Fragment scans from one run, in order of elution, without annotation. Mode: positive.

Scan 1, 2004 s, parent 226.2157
(209.1064,8%); (208.1114,13%); (168.1197,4%); (167.1034,61%); (166.0535,100%); (165.1730,8%); (150.1935,12%); (141.0819,23%); (123.0526,8%); (100.0391,34%); (86.0500,38%)

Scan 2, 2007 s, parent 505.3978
(497.5581,18%); (496.8260,100%); (488.4199,39%); (487.3392,47%); (475.3618,9%); (470.3263,8%); (469.3445,10%); (460.5130,13%); (447.3541,25%); (446.2260,11%); (445.2138,29%); (423.1376,7%); (421.1262,7%); (420.2474,12%); (391.2101,12%); (363.2405,8%); (329.3556,18%); (253.1049,7%)

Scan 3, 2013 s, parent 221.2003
(204.1900,25%); (203.0997,100%); (193.1740,10%); (180.0017,21%); (179.1133,10%); (175.1685,56%); (165.1606,17%); (164.0710,25%); (163.1394,17%); (161.8994,36%); (160.9755,18%); (151.1774,7%); (150.0380,8%); (147.1324,9%); (138.1651,6%); (135.9988,9%); (122.9216,11%); (109.0960,6%)

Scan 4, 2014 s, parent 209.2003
(192.1082,21%); (191.0463,100%); (182.1800,62%); (181.1868,10%); (173.2207,5%); (167.0080,24%); (163.1269,5%); (153.1051,14%); (152.1050,29%); (151.1425,8%); (148.9587,70%); (139.0877,24%); (135.1483,8%); (124.0891,12%)

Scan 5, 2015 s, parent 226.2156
(209.1774,9%); (208.2007,15%); (167.1183,69%); (166.0806,100%); (150.0863,13%); (141.0973,21%); (123.1061,7%); (100.0586,31%); (86.0816,40%)

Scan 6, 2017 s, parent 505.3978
(496.9648,100%); (488.3490,27%); (487.2968,64%); (477.3837,7%); (461.1295,10%); (447.3285,25%); (446.2632,10%); (445.3016,19%); (431.3333,6%); (423.2000,5%); (421.1153,15%); (420.0508,18%); (405.0902,8%); (403.2225,7%); (373.8964,6%); (370.9497,9%); (355.1731,6%); (329.2462,13%)

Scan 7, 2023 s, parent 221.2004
(204.1198,62%); (203.1396,100%); (193.0724,12%); (191.1851,7%); (179.1571,36%); (178.1049,16%); (177.1757,8%); (175.1005,48%); (164.9737,10%); (163.0858,20%); (161.9752,32%); (160.9557,40%); (152.0014,8%); (150.1971,12%); (149.1144,9%); (137.0854,12%); (136.1614,23%); (125.0627,19%)

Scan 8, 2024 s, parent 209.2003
(192.1499,28%); (191.0285,97%); (182.1614,100%); (181.1974,5%); (167.0158,38%); (163.0352,10%); (153.1214,20%); (152.1118,45%); (151.0963,6%); (148.9779,79%); (139.0831,43%); (137.0113,5%); (124.1024,13%); (110.1137,6%)

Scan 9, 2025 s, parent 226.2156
(209.1877,9%); (184.1738,5%); (169.1678,4%); (167.1126,58%); (166.0511,100%); (165.0984,7%); (150.0520,16%); (141.0690,22%); (123.0581,7%); (100.0636,29%); (86.0504,32%)

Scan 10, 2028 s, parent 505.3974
(497.3997,38%); (496.7813,100%); (488.3271,29%); (487.4055,60%); (486.7577,11%); (469.1250,6%); (463.0013,5%); (447.1166,25%); (446.3321,12%); (445.1092,24%); (421.0558,13%); (419.9209,14%); (418.6715,7%); (417.2135,10%); (399.0229,9%); (387.2706,8%); (329.2253,6%); (276.9020,5%)

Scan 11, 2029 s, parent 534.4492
(517.3935,75%); (516.4928,100%); (499.5449,13%); (492.3952,14%); (477.2067,15%); (476.2464,16%); (475.4119,26%); (474.1711,18%); (461.3225,10%); (453.1679,36%); (452.1237,17%); (450.1446,12%); (448.9668,25%); (444.7055,10%); (439.3151,12%); (385.1818,23%); (343.3179,10%); (186.0282,24%)

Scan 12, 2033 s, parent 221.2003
(204.2384,22%); (203.1238,100%); (193.0847,13%); (180.0371,11%); (178.0746,25%); (176.8977,27%); (175.0999,41%); (173.2248,8%); (165.0410,21%); (164.1175,41%); (163.0806,28%); (161.9543,41%); (160.9953,47%); (150.1761,27%); (136.0551,23%); (123.0400,14%); (121.1365,14%); (113.0835,7%)

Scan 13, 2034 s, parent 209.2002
(192.1596,16%); (191.1465,100%); (182.2321,87%); (181.1565,10%); (173.1547,4%); (167.0520,45%); (163.0908,10%); (153.1529,18%); (152.1398,47%); (151.1472,5%); (149.8994,6%); (148.9452,84%); (139.0777,29%); (138.1367,5%); (135.1624,11%); (124.1571,19%); (100.1270,29%); (83.1150,5%)

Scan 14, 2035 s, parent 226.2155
(209.1880,9%); (208.2410,14%); (167.1824,58%); (166.0495,100%); (150.0168,14%); (123.1440,7%); (100.0729,29%); (86.0689,30%)

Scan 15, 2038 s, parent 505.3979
(496.9989,100%); (488.3639,33%); (487.3206,69%); (461.2406,13%); (448.1087,7%); (447.2773,20%); (446.1722,8%); (445.1879,19%); (423.0951,9%); (421.0411,17%); (419.8527,8%); (417.2113,8%); (415.0385,6%); (411.3545,8%); (387.1294,7%); (375.2608,6%); (373.1872,6%); (354.9561,8%)

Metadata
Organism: Homo sapiens
Acquired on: LTQ Velos ETD
Method: LC-MS/MS lipidomics positive mode
Clinical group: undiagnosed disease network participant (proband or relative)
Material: blood plasma
Project: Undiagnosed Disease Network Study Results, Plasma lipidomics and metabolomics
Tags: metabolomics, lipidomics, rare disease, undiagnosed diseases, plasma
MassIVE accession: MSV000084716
